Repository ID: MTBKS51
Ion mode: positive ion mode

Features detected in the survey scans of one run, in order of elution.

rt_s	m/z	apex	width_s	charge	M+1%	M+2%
911	117.965	3.7e1	4	-	-	-
911	153.957	3.5e1	23	-	-	-
911	577.567	3.2e1	4	-	-	-
911	185.992	3.0e1	14	-	-	-
912	494.818	5.8e1	38	-	-	-
912	450.412	4.9e1	7	-	-	-
912	498.510	4.8e1	15	-	-	-
912	436.382	4.7e1	5	-	-	-
912	559.505	4.1e1	14	-	-	-
912	394.354	4.1e1	7	-	-	-
912	425.378	3.6e1	3	-	-	-
912	410.354	8.7e1	7	-	-	-
912	396.342	7.1e1	14	-	-	-
912	544.495	7.0e1	11	-	-	-
912	464.423	6.4e1	25	-	-	-
912	618.602	5.5e1	6	-	-	-
912	456.461	5.2e1	4	-	-	-
912	659.512	3.9e1	5	-	-	-
912	114.019	3.8e1	36	-	-	-
912	354.300	3.2e1	8	-	-	-
912	176.957	3.0e1	6	-	-	-
913	532.490	8.8e1	6	-	-	-
913	476.421	6.3e1	11	-	-	-
913	584.496	6.3e1	5	-	-	-
913	490.448	6.1e1	9	-	-	-
913	423.354	6.1e1	5	-	-	-
913	588.553	5.6e1	3	-	-	-
913	622.635	5.5e1	7	-	-	-
913	527.436	5.5e1	18	-	-	-
913	447.369	4.9e1	7	-	-	-
913	760.594	4.9e1	6	-	-	-
913	443.344	4.4e1	7	-	-	-
913	686.551	3.7e1	5	-	-	-
913	664.675	3.3e1	4	-	-	-
913	552.550	7.3e1	3	-	-	-
913	560.515	7.2e1	2	-	-	-
913	616.483	5.7e1	5	-	-	-
913	598.513	5.6e1	4	-	-	-
913	509.489	5.5e1	10	-	-	-
913	483.477	4.3e1	3	-	-	-
913	628.603	3.2e1	6	-	-	-
913	185.995	3.0e1	7	-	-	-
914	556.470	8.0e1	6	-	-	-
914	628.498	4.8e1	5	-	-	-
914	582.606	4.3e1	9	-	-	-
914	178.994	3.3e1	13	-	-	-
914	471.474	3.1e1	4	-	-	-
914	536.525	8.8e1	6	-	-	-
914	142.994	7.0e1	27	-	-	-
914	495.475	6.3e1	6	-	-	-
914	422.373	6.1e1	3	-	-	-
914	487.377	6.1e1	5	-	-	-
914	505.454	5.6e1	5	-	-	-
914	465.415	5.4e1	5	-	-	-
914	456.456	4.6e1	3	-	-	-
914	517.446	4.6e1	2	-	-	-
914	421.360	4.3e1	4	-	-	-
914	224.996	3.4e1	8	-	-	-
914	647.643	3.3e1	4	-	-	-
915	335.285	7.4e1	8	-	-	-
915	610.638	5.2e1	4	-	-	-
915	453.789	5.2e1	19	-	-	-
915	491.438	5.0e1	5	-	-	-
915	409.359	4.5e1	14	-	-	-
915	461.382	4.2e1	10	-	-	-
915	576.558	7.6e1	17	-	-	-
915	470.477	7.6e1	23	-	-	-
915	552.557	7.2e1	4	-	-	-
915	558.504	6.7e1	11	-	-	-
915	716.556	5.8e1	2	-	-	-
915	526.541	5.6e1	8	1	44	-
915	620.616	5.6e1	5	-	-	-
915	632.626	5.5e1	5	-	-	-
915	421.351	4.9e1	6	-	-	-
915	644.503	4.6e1	6	-	-	-
915	489.429	3.9e1	4	-	-	-
915	341.917	3.5e1	6	-	-	-
915	804.614	3.0e1	7	-	-	-
916	115.968	8.1e1	43	-	-	-
916	521.491	6.8e1	5	-	-	-
916	602.576	6.0e1	5	-	-	-
916	149.956	5.3e1	21	-	-	-
916	286.908	5.3e1	16	-	-	-
916	282.222	3.9e1	8	-	-	-
916	377.324	3.6e1	5	-	-	-
916	428.426	3.5e1	10	-	-	-
916	243.889	9.9e1	49	-	-	-
916	495.471	7.9e1	5	-	-	-
916	490.442	7.8e1	2	-	-	-
916	608.615	6.6e1	15	-	-	-
916	594.592	6.5e1	7	-	-	-
916	531.473	6.3e1	4	-	-	-
916	547.506	5.1e1	7	-	-	-
916	670.600	5.0e1	4	-	-	-
916	488.422	4.7e1	3	-	-	-
916	449.384	4.3e1	5	-	-	-
916	557.458	4.1e1	4	-	-	-
916	555.452	4.1e1	6	-	-	-
916	163.997	3.3e1	8	-	-	-
916	431.339	3.1e1	5	-	-	-
